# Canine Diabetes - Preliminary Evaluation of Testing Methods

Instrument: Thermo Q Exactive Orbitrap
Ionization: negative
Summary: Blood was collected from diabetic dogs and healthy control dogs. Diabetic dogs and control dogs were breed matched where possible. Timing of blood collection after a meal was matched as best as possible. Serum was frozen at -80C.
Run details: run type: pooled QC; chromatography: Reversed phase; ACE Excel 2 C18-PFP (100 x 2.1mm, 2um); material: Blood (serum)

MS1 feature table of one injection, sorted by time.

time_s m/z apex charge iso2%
102 218.9458 4.4e5 - -
102 240.9278 1.1e5 - -
102 146.9611 2.6e5 - -
102 188.9128 2.3e5 - -
102 89.0098 2.1e5 - -
102 84.9903 1.6e5 - -
103 164.9473 1.1e5 - -
103 208.9374 2.4e5 - -
103 103.0399 9.9e4 - -
105 196.0226 4.5e5 1 -
105 115.0036 1.0e5 - -
105 240.0126 2.7e5 - -
105 257.9936 1.6e5 - -
105 340.9684 1.6e5 - -
105 390.9752 1.0e5 - -
105 296.9788 3.3e5 - -
105 253.0926 2.4e5 - -
105 167.0782 2.8e5 - -
106 384.9583 6.2e5 1 -
106 318.0451 5.3e5 - -
106 300.9814 1.7e5 - -
106 419.0011 2.4e5 - -
106 478.9643 1.2e5 - -
106 129.0324 1.1e5 - -
106 359.0350 1.1e5 - -
106 81.0085 1.1e5 - -
107 462.9918 4.5e5 - -
107 166.7937 2.3e5 - -
107 502.0393 1.4e5 - -
107 623.0277 1.0e5 - -
107 124.0145 6.5e5 - -
107 165.0051 2.0e5 - -
107 556.9964 1.8e5 - -
107 356.0220 1.8e5 - -
107 287.0269 1.2e5 - -
107 96.0197 1.0e5 - -
107 141.0181 9.8e4 - -
107 303.0218 6.7e5 1 -
107 671.1058 3.4e5 1 -
107 134.9938 3.4e5 - -
